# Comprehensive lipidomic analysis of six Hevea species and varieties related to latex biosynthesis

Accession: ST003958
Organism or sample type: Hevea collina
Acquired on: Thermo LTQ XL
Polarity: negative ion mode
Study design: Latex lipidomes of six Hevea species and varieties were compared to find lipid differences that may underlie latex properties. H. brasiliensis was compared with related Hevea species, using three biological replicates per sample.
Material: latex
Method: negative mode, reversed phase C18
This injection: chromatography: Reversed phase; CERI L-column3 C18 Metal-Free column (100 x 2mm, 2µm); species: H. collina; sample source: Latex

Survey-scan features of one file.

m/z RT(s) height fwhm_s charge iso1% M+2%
249.1 1888 1.3e4 14 - - -
233.2 1890 5.7e3 7 - - -
316.9 1891 8.0e3 34 - - -
594.2 1891 3.4e3 14 - - -
641.1 1899 7.0e3 59 - - -
502.1 1901 3.5e3 27 - - -
880.4 1901 2.6e3 7 - - -
425.1 1903 2.9e3 11 - - -
637.2 1906 2.6e3 14 - - -
249.1 1907 1.5e4 9 - - -
233.2 1909 5.8e3 20 - - -
316.9 1909 2.3e3 10 - - -
543.1 1913 6.0e3 45 - - -
249.1 1917 1.2e4 9 - - -
425.1 1917 2.6e3 11 - - -
642.1 1921 3.2e3 57 - - -
1262.7 1923 2.8e3 27 - - -
233.1 1924 4.7e3 6 - - -
249.1 1928 1.3e4 7 1 28 -
233.2 1929 5.6e3 26 - - -
789.2 1929 2.6e3 7 - - -
1122.3 1935 2.9e3 81 - - -
425.1 1936 2.7e3 8 - - -
249.1 1942 1.2e4 3 1 29 -
1190.6 1945 2.5e3 20 - - -
249.1 1945 1.3e4 10 - - -
1146.0 1945 2.6e3 23 - - -
593.2 1945 2.6e3 13 - - -
214.9 1950 1.9e3 15 - - -
242.9 1954 4.4e3 35 - - -
250.1 1954 1.9e3 6 - - -
250.1 1960 3.0e3 14 - - -
211.0 1960 2.4e3 10 - - -
321.9 1960 2.0e3 15 - - -
1262.7 1966 2.7e3 19 - - -
249.1 1967 1.4e4 15 - - -
249.1 1970 1.4e4 11 - - -
641.1 1970 9.9e3 75 - - -
434.9 1974 2.5e3 18 - - -
250.2 1974 2.4e3 9 - - -
233.2 1975 6.3e3 24 - - -
642.1 1975 4.2e3 28 - - -
485.0 1975 1.8e3 14 - - -
642.1 1979 3.6e3 21 - - -
544.1 1980 1.7e3 4 - - -
1190.6 1982 1.8e3 9 - - -
250.2 1984 2.6e3 6 - - -
1146.0 1984 2.1e3 6 - - -
1122.3 1984 2.5e3 12 - - -
233.2 1990 7.2e3 21 - - -
321.9 1990 3.5e3 7 - - -
214.9 1990 2.7e3 8 - - -
641.1 1994 1.0e4 28 - - -
249.1 1997 1.3e4 23 - - -
304.9 1997 1.0e4 29 - - -
250.1 1999 2.1e3 9 - - -
321.9 2001 3.1e3 10 - - -
1262.7 2001 2.4e3 21 - - -
543.1 2009 7.8e3 77 - - -
641.1 2012 1.0e4 27 - - -
543.1 2015 6.3e3 15 - - -
1146.0 2016 2.0e3 14 - - -
321.9 2016 1.8e3 8 - - -
249.1 2019 1.6e4 71 - - -
1190.6 2019 2.0e3 11 - - -
233.2 2021 7.2e3 24 - - -
214.9 2022 2.5e3 18 - - -
1262.7 2022 2.3e3 19 - - -
304.9 2027 9.3e3 31 - - -
543.1 2027 6.6e3 14 - - -
1190.6 2030 2.3e3 12 - - -
214.9 2031 2.3e3 12 - - -
243.0 2032 2.4e3 11 - - -
880.4 2032 2.1e3 7 - - -
321.9 2035 2.6e3 8 - - -
233.1 2035 5.2e3 7 - - -
250.1 2036 2.6e3 11 - - -
544.1 2042 2.2e3 17 - - -
1262.7 2043 2.5e3 21 - - -
250.1 2055 2.4e3 21 - - -
544.1 2059 2.1e3 20 - - -
233.2 2063 6.9e3 29 - - -
880.4 2065 2.6e3 8 - - -
250.1 2065 2.3e3 15 - - -
1190.6 2068 2.2e3 9 - - -
304.9 2069 5.9e3 23 - - -
642.1 2069 4.0e3 80 - - -
233.2 2079 6.3e3 25 - - -
249.1 2087 1.4e4 18 - - -
544.1 2089 2.4e3 5 - - -
214.9 2090 3.4e3 14 - - -
